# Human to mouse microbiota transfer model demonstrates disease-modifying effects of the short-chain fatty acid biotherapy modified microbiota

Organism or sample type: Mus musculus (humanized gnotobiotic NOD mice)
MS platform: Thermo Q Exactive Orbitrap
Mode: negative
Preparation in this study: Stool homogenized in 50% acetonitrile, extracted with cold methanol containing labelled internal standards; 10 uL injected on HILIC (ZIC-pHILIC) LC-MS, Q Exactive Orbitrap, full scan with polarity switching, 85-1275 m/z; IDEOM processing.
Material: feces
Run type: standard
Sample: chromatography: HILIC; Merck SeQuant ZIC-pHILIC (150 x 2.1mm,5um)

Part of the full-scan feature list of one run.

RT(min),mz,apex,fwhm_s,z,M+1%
18.77,336.8593,2.3e5,18,-,-
18.79,216.9093,7.8e5,21,-,-
18.79,194.9275,6.2e5,17,-,-
18.79,380.8222,1.9e5,31,-,-
18.81,118.9420,1.9e6,36,-,-
18.87,96.9694,5.7e5,11,-,-
18.95,258.8816,2.9e5,163,-,-
19.01,264.8987,1.8e5,127,-,-
19.03,324.8532,1.9e5,189,-,-
19.37,96.9697,5.9e5,61,-,-
19.37,98.9668,2.1e5,56,-,-
19.49,515.3279,1.7e5,90,-,-
19.49,146.9660,1.7e5,75,-,-
19.54,98.9668,2.1e5,19,-,-
19.64,579.0268,3.4e5,13,1,19
19.67,487.3056,3.2e5,97,-,-
19.69,228.9318,3.6e5,148,-,-
19.69,169.0142,1.6e5,119,-,-
19.91,96.9697,5.2e5,5,-,-
19.91,98.9668,2.0e5,13,-,-
19.99,96.9697,5.6e5,6,-,-
20.05,98.9668,2.1e5,24,-,-
20.25,96.9697,6.1e5,14,-,-
20.25,328.8791,3.9e5,316,-,-
20.28,394.8505,2.7e5,187,-,-
20.37,96.9697,5.3e5,6,-,-
20.45,96.9697,5.5e5,9,-,-
20.53,308.8828,1.8e5,154,-,-
20.58,96.9697,5.5e5,4,-,-
20.60,262.9073,3.8e5,482,-,-
20.66,96.9697,5.4e5,6,-,-
20.84,96.9696,5.2e5,10,-,-
20.92,288.8865,3.6e5,211,-,-
20.97,96.9696,5.3e5,8,-,-
21.03,255.9008,2.7e5,281,-,-
21.21,96.9697,5.5e5,19,-,-
21.48,222.9148,8.4e5,485,-,-
21.56,285.8782,2.7e5,395,-,-
21.58,134.8946,3.1e5,39,-,-
21.58,322.8616,2.3e5,416,-,-
21.59,194.9057,8.9e5,39,-,-
21.59,388.8335,2.2e5,423,-,-
21.61,235.9046,3.5e5,344,-,-
21.61,232.8960,3.0e5,379,-,-
21.61,252.8923,3.0e5,390,-,-
21.63,117.9286,2.3e5,34,-,-
21.63,338.8600,2.1e5,270,-,-
21.64,116.9285,1.9e6,38,-,-
21.64,335.8515,2.0e5,380,-,-
21.64,202.9185,1.7e5,433,-,-
21.66,305.8743,2.3e5,229,-,-
21.66,195.9057,1.6e5,32,-,-
21.67,96.9696,5.9e5,25,-,-
21.90,96.9696,6.8e5,6,-,-
21.98,187.1200,2.3e5,18,1,9
22.22,98.9668,2.3e5,83,-,-
22.24,96.9696,7.5e5,28,-,-
24.85,106.0410,2.3e5,117,-,-
26.05,164.9393,4.2e5,350,-,-
26.09,256.8903,4.9e5,389,-,-
26.09,118.9662,1.6e5,251,-,-
26.13,190.9186,3.9e5,367,-,-
26.30,148.9618,2.3e5,344,-,-
26.54,302.8657,1.8e5,351,-,-
26.59,90.9713,4.0e6,449,-,-
26.72,296.8842,2.2e5,371,-,-
26.73,134.9612,5.3e5,423,-,-
26.83,156.9431,1.8e6,486,-,-
26.96,362.8546,1.6e5,441,-,-
27.07,146.9658,1.7e6,7,-,-
27.09,167.9316,8.8e5,7,-,-
27.09,169.9287,2.9e5,7,-,-
27.09,100.0039,1.8e5,29,-,-
27.12,114.0195,2.2e5,19,-,-
27.12,96.0090,1.8e5,20,-,-
27.13,96.9696,2.0e6,12,1,1
27.13,98.0246,4.8e5,21,-,-
27.13,99.0199,3.0e5,14,-,-
27.13,188.8974,2.3e5,7,-,-
27.13,190.8944,1.7e5,6,-,-
27.15,293.1757,2.4e6,12,1,20
27.15,235.9534,1.8e6,10,-,-
27.15,313.9307,5.9e5,8,1,18
27.15,210.9313,5.0e5,8,-,-
27.15,113.0355,4.3e5,22,-,-
27.15,286.9116,3.0e5,7,-,-
27.15,95.0249,2.4e5,17,-,-
27.15,168.9485,2.3e5,11,-,-
27.15,294.1347,1.7e5,7,-,-
27.16,256.9192,2.7e6,7,-,-
27.16,208.9344,1.2e6,8,-,-
27.16,334.8965,1.0e6,6,1,18
27.16,236.1052,6.8e5,11,-,-
27.16,166.9836,5.1e5,13,-,-
27.16,232.9245,4.1e5,8,-,-
27.16,111.0198,3.6e5,18,-,-
27.16,171.1389,2.7e5,10,1,11
27.16,150.9379,2.6e5,10,-,-
27.16,257.9185,2.6e5,6,-,-
27.16,277.1806,2.4e5,8,1,22
27.16,162.8390,1.8e5,5,-,-
27.16,236.9528,1.7e5,11,-,-
27.16,94.9739,1.7e5,6,-,-
27.16,160.8420,1.7e5,5,-,-
27.16,170.9967,1.6e5,8,-,-
27.18,258.9162,1.1e6,7,1,10
27.18,154.9472,6.9e5,9,-,-
27.18,157.1232,3.8e5,54,-,-
27.18,125.0355,3.7e5,18,-,-
27.18,107.0250,3.7e5,14,-,-
27.18,152.0464,2.4e5,15,-,-
27.18,102.0559,2.4e5,11,-,-
27.18,332.8590,2.0e5,6,-,-
27.18,330.8612,1.9e5,7,-,-
27.18,123.0199,1.8e5,20,-,-
27.18,138.0308,1.8e5,20,-,-
27.18,194.9395,1.8e5,8,-,-
27.18,286.0787,1.6e5,11,-,-
27.20,94.9805,2.9e7,10,1,0
27.20,172.9577,1.5e6,11,-,-
27.20,95.9800,1.5e6,9,-,-
27.20,252.8839,6.6e5,6,-,-
27.20,254.8818,6.5e5,7,-,-
27.20,276.9315,5.0e5,9,-,-
27.20,99.0199,3.4e5,7,-,-
27.20,134.9730,3.1e5,8,-,-
27.20,137.0355,2.6e5,26,-,-
27.20,328.9246,2.5e5,7,-,-
27.20,113.0719,2.2e5,10,-,-
27.20,139.0511,1.7e5,10,-,-
27.20,140.9860,1.6e5,9,-,-
27.21,109.0406,1.0e6,17,-,-
27.21,122.0359,6.5e5,13,-,-
27.21,136.0515,6.0e5,19,1,7
27.21,92.0253,3.3e5,19,-,-
27.21,108.0202,3.3e5,17,-,-
27.21,97.0406,3.3e5,18,-,-
27.21,140.0464,2.6e5,13,-,-
27.21,127.0512,2.3e5,13,-,-
27.21,111.0563,2.3e5,14,-,-
27.21,115.0512,2.1e5,14,-,-
27.21,103.0148,1.8e5,29,-,-
27.23,148.0515,4.1e5,16,-,-
27.23,198.9542,3.4e5,14,-,-
27.23,91.0300,2.9e5,15,-,-
27.23,121.0406,2.8e5,11,-,-
27.23,110.0358,2.6e5,11,-,-
27.24,250.9476,2.5e5,10,-,-
27.24,120.0566,1.7e5,7,-,-
27.26,172.9698,3.3e5,19,-,-
27.27,134.0359,3.3e5,17,-,-
27.27,150.0671,2.5e5,15,-,-
27.27,137.0242,2.5e5,26,-,-
27.27,230.1547,2.4e5,11,1,21
27.27,131.0360,2.4e5,13,-,-
27.27,175.0623,2.1e5,9,-,-
27.27,269.2120,2.0e5,22,-,-
27.29,124.0515,3.0e5,15,-,-
27.29,123.0563,2.2e5,14,-,-
27.29,96.9599,1.9e5,13,-,-
27.29,149.0468,1.9e5,13,-,-
27.29,105.0456,1.7e5,17,-,-
27.30,199.1702,1.9e6,43,1,14
27.32,333.0249,2.8e5,24,-,-
27.34,159.0672,1.9e5,17,-,-
27.34,130.0409,1.7e5,14,-,-
27.34,101.0606,1.7e5,27,-,-
27.35,132.0566,2.8e5,13,-,-
27.35,206.0467,2.3e5,36,-,-
27.37,166.0541,6.5e6,31,1,6
27.37,106.0409,2.0e6,12,1,7
27.37,107.0361,3.2e5,6,-,-
27.37,121.0294,2.8e5,30,-,-
27.37,138.0672,1.8e5,13,-,-
27.38,533.2527,4.3e5,29,-,-
27.38,163.0624,3.4e5,16,-,-
27.38,116.9284,1.8e5,19,-,-
27.38,207.1389,1.7e5,36,-,-
27.38,167.8366,1.6e5,7,-,-
27.40,220.1466,6.7e5,17,-,-
27.40,169.8340,1.8e5,10,-,-
27.41,292.1916,9.9e5,22,1,17
27.41,94.9927,6.6e5,12,-,-
27.41,531.2549,4.7e5,24,-,-
27.41,490.8740,2.5e5,14,-,-
27.41,285.2707,2.1e5,15,-,-
27.41,126.9049,2.0e5,24,-,-
27.41,492.8709,1.8e5,18,-,-
27.43,221.1546,2.2e6,24,1,16
27.43,381.2029,5.2e5,23,-,-
27.43,276.1966,3.9e5,20,-,-
27.43,164.0352,1.9e5,39,-,-
27.44,235.1212,2.0e6,23,1,19
27.44,235.1701,8.7e5,23,1,16
27.44,237.1241,7.2e5,41,1,14
27.44,246.1497,3.1e5,17,-,-
27.44,145.0516,2.6e5,4,-,-
27.44,279.2327,2.5e5,38,-,-
27.44,274.1814,2.2e5,17,-,-
27.44,239.0672,1.6e5,24,-,-
27.46,107.0360,3.5e5,6,-,-
27.46,133.0658,2.1e5,24,-,-
27.46,207.1500,1.9e5,16,-,-
27.46,229.2076,1.6e5,29,-,-
27.47,91.0219,2.5e5,28,-,-
27.47,250.0365,2.1e5,41,-,-
27.47,220.1347,1.7e5,17,-,-
27.49,739.4970,7.3e6,69,1,53
27.49,288.1563,4.4e5,24,1,23
27.49,138.0195,3.4e5,38,-,-
27.49,309.1737,2.5e5,42,-,-
27.50,255.2327,2.2e7,40,1,18
27.50,451.3283,1.7e7,46,1,27
27.50,225.1607,1.1e7,26,1,14
27.50,513.3287,9.9e6,44,-,-
27.50,283.2640,8.1e6,33,1,19
27.50,495.3227,4.1e5,18,1,25
27.50,233.1545,3.9e5,29,-,-
27.50,261.1373,3.6e5,19,-,-
27.50,699.4776,3.5e5,42,1,46
27.50,103.0399,3.2e5,102,-,-
27.50,206.1632,2.4e5,17,-,-
27.50,154.0873,1.9e5,29,-,-
27.50,120.9722,1.9e5,32,-,-
27.50,145.1233,1.7e5,22,-,-
27.50,213.0555,1.7e5,36,-,-
27.50,371.2184,1.7e5,52,-,-
27.50,495.2919,1.6e5,70,-,-
27.52,514.3249,1.1e7,76,1,26
27.52,227.2014,1.0e7,41,1,15
27.52,677.4958,6.0e6,70,1,41
27.52,281.2484,1.0e6,32,-,-
27.52,488.3085,8.7e5,41,-,-
27.52,473.3104,6.9e5,72,-,-
27.52,160.0767,2.4e5,20,-,-
27.52,185.1056,2.0e5,12,-,-
27.52,198.0593,1.7e5,13,-,-
27.53,489.3028,1.0e6,44,1,28
27.53,269.2484,2.5e5,26,-,-
27.53,311.1686,2.3e5,36,-,-
27.56,487.3052,3.0e6,43,-,-
27.56,679.5021,6.0e5,50,1,22
27.56,241.2172,3.9e5,39,-,-
27.56,107.0361,3.0e5,6,-,-
27.56,159.0845,2.4e5,20,-,-
27.56,512.3448,2.3e5,17,-,-
27.56,271.2277,2.1e5,46,-,-
27.56,717.4820,1.8e5,39,-,-
27.58,205.1596,1.2e6,23,-,-
27.58,265.1476,7.1e5,43,-,-
27.58,263.1292,1.7e5,33,-,-
27.61,94.9928,4.0e5,10,-,-
27.61,297.2435,2.5e5,42,-,-
27.61,742.5022,2.2e5,75,-,-
27.61,282.2521,2.0e5,25,-,-
27.63,250.1446,4.6e5,44,-,-
27.63,257.2391,4.1e5,35,-,-
27.63,761.4774,3.9e5,76,-,-
27.63,474.3135,2.1e5,43,-,-
27.63,213.1859,1.8e5,40,-,-
27.66,299.2591,2.4e5,36,-,-
27.67,762.4792,2.3e5,72,-,-
27.76,96.9599,2.3e5,46,-,-
27.79,94.9928,2.7e5,18,-,-
27.89,248.9730,2.0e5,19,-,-
27.92,106.0409,1.5e6,4,-,-
27.92,109.0406,2.8e5,7,-,-
27.92,136.0514,1.7e5,6,-,-
28.01,400.8675,2.3e5,36,-,-
28.01,312.9142,1.7e5,34,-,-
28.06,106.0409,1.3e6,4,-,-
28.06,107.0361,3.5e5,6,-,-
28.06,109.0406,2.9e5,5,-,-
28.06,145.0516,1.8e5,5,-,-
28.15,536.2913,3.6e5,58,-,-
28.23,535.2881,1.3e6,58,-,-
28.24,537.2870,5.0e5,56,-,-
28.27,516.3300,5.7e5,77,1,18
28.29,123.9019,6.6e5,53,-,-
28.32,107.0362,2.1e5,5,-,-
28.33,125.8997,4.1e5,48,-,-
28.33,713.4731,4.0e5,79,1,40
28.33,94.9928,1.8e5,22,-,-
28.37,114.9361,8.2e5,56,-,-
28.37,116.9344,4.0e5,61,-,-
28.61,106.0409,1.0e6,23,-,-
28.68,150.0017,1.4e6,19,1,8
28.71,167.9316,3.1e5,76,-,-
29.11,146.9658,1.6e6,94,-,-
29.23,106.0409,1.4e6,5,1,5
29.23,107.0361,2.7e5,5,-,-
29.23,109.0406,2.7e5,7,-,-
29.72,106.0409,1.7e6,5,-,-
29.72,107.0361,2.9e5,4,-,-
29.72,132.0566,1.8e5,6,-,-
29.72,136.0515,1.7e5,4,-,-
29.72,145.0518,1.6e5,4,-,-
29.90,106.0409,2.1e6,4,1,6
29.90,109.0406,4.2e5,4,-,-
29.90,107.0361,2.8e5,4,-,-
29.90,91.0300,2.0e5,4,-,-
29.90,136.0516,2.0e5,4,-,-
29.90,145.0517,1.9e5,4,-,-
29.90,163.0623,1.6e5,4,-,-
30.58,106.0409,2.0e6,4,1,5
30.58,109.0406,3.8e5,4,-,-
30.58,107.0361,2.5e5,4,-,-
30.58,132.0566,2.2e5,4,-,-
30.58,145.0517,2.0e5,4,-,-
30.58,136.0515,1.9e5,4,-,-
30.58,163.0623,1.7e5,4,-,-
31.05,107.0361,1.9e5,4,-,-
31.62,106.0409,7.3e5,17,-,-
